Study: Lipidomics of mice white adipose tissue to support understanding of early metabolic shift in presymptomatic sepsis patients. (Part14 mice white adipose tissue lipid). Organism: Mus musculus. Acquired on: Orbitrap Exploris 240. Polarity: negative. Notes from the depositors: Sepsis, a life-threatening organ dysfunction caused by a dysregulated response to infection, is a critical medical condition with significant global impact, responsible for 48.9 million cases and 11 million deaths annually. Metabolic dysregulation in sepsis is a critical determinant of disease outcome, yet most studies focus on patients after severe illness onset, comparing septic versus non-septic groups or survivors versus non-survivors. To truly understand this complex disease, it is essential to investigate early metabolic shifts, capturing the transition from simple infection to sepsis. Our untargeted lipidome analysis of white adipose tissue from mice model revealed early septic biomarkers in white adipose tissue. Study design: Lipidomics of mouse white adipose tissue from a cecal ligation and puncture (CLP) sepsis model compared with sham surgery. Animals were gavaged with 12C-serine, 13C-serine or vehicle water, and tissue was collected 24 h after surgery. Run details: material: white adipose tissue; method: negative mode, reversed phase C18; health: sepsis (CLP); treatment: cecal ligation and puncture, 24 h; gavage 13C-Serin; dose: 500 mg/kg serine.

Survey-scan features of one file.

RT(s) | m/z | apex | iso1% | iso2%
739 | 209.834 | 2.0e5 | - | -
744 | 708.314 | 1.8e5 | 44 | 100
746 | 758.329 | 1.9e5 | 48 | 96
746 | 271.921 | 1.9e5 | - | -
748 | 923.646 | 1.8e5 | 50 | 21
748 | 1037.581 | 1.5e5 | - | -
750 | 968.580 | 4.0e5 | - | -
750 | 884.568 | 2.5e5 | 54 | 24
750 | 1030.551 | 3.9e5 | - | -
750 | 859.658 | 3.7e5 | - | -
750 | 849.595 | 2.1e5 | 50 | 17
750 | 203.087 | 1.7e5 | - | -
750 | 1091.521 | 1.6e5 | - | -
751 | 1037.230 | 4.9e5 | - | -
751 | 822.578 | 4.7e5 | 56 | 47
751 | 752.559 | 2.4e5 | - | -
751 | 239.903 | 1.7e5 | - | -
752 | 1045.127 | 3.3e5 | - | -
752 | 1048.122 | 3.2e5 | 54 | -
752 | 299.002 | 3.1e5 | - | -
752 | 1092.523 | 2.1e5 | 54 | 26
752 | 1023.533 | 1.7e5 | 61 | -
752 | 1098.540 | 1.6e5 | 61 | 29
752 | 917.576 | 1.5e5 | 37 | -
752 | 1160.510 | 1.4e5 | - | -
752 | 962.564 | 7.5e5 | 55 | 19
752 | 1064.185 | 4.7e5 | 86 | 73
752 | 969.584 | 2.1e5 | 33 | -
752 | 916.567 | 1.6e5 | - | -
753 | 1035.230 | 6.4e5 | 91 | -
753 | 1025.161 | 5.0e5 | 93 | 102
753 | 1038.230 | 2.6e5 | - | -
753 | 1031.555 | 2.2e5 | - | -
753 | 860.660 | 2.1e5 | 36 | 20
753 | 890.563 | 2.0e5 | - | -
753 | 829.644 | 1.5e5 | 57 | -
754 | 1054.155 | 7.4e5 | 84 | 102
754 | 1044.126 | 3.9e5 | - | -
754 | 1046.124 | 5.2e5 | 68 | -
754 | 1059.151 | 1.7e5 | 52 | -
763 | 1100.089 | 2.1e5 | 87 | -
763 | 1103.086 | 1.9e5 | - | -
763 | 1110.117 | 1.5e5 | 81 | -
764 | 1079.187 | 4.7e5 | 96 | 85
764 | 895.154 | 2.0e5 | 57 | -
764 | 1003.170 | 3.8e5 | 70 | -
764 | 1028.193 | 2.6e5 | 97 | -
764 | 970.191 | 1.8e5 | - | -
765 | 255.822 | 2.2e5 | - | -
765 | 1001.171 | 3.3e5 | 88 | -
766 | 215.868 | 6.2e5 | - | -
766 | 893.155 | 2.6e5 | 80 | -
766 | 209.834 | 2.2e5 | - | -
766 | 288.936 | 2.1e5 | 15 | -
766 | 1005.168 | 1.8e5 | 54 | -
766 | 628.553 | 1.6e5 | 45 | -
766 | 924.528 | 1.5e5 | 55 | 25
767 | 684.314 | 2.8e5 | 42 | 98
767 | 440.889 | 1.8e5 | - | -
767 | 862.557 | 2.4e5 | 56 | -
767 | 372.901 | 1.5e5 | - | -
768 | 207.837 | 5.6e5 | - | -
768 | 714.544 | 3.7e5 | 40 | -
769 | 205.840 | 5.2e5 | - | -
773 | 875.685 | 1.9e5 | 56 | 20
773 | 610.541 | 4.2e5 | 44 | 11
774 | 600.513 | 1.5e5 | 43 | -
774 | 219.892 | 1.4e5 | - | -
775 | 882.622 | 1.7e5 | 57 | -
777 | 341.049 | 1.7e5 | - | -
779 | 221.889 | 1.5e5 | - | -
781 | 1102.087 | 3.0e5 | 62 | 46
781 | 1110.117 | 2.5e5 | 76 | 68
781 | 1101.089 | 2.5e5 | - | -
781 | 1100.088 | 2.2e5 | - | -
782 | 1079.187 | 5.5e5 | 97 | 104
782 | 1028.192 | 4.8e5 | 102 | 100
782 | 263.889 | 2.1e5 | - | -
783 | 1003.169 | 4.3e5 | 65 | 48
783 | 1001.171 | 3.5e5 | 83 | -
783 | 718.539 | 2.6e5 | 44 | 13
784 | 261.892 | 3.4e5 | - | -
784 | 746.329 | 2.3e5 | 43 | 107
784 | 760.345 | 1.7e5 | 42 | 57
785 | 682.599 | 3.3e5 | 55 | 14
785 | 672.570 | 2.0e5 | 39 | 34
785 | 699.589 | 1.8e5 | 55 | -
786 | 708.615 | 3.6e5 | 52 | 13
786 | 492.109 | 3.1e5 | 28 | -
786 | 698.587 | 2.1e5 | - | -
786 | 640.552 | 2.0e5 | 47 | -
787 | 754.338 | 6.1e5 | 39 | 30
787 | 752.340 | 5.5e5 | 43 | -
787 | 1116.210 | 4.1e5 | - | -
787 | 681.512 | 1.6e5 | 39 | -
787 | 494.106 | 3.5e5 | 24 | 32
787 | 1118.207 | 2.7e5 | 67 | 32
787 | 762.372 | 1.5e5 | 47 | 80
787 | 792.596 | 1.5e5 | - | -
788 | 724.609 | 5.6e5 | 55 | -
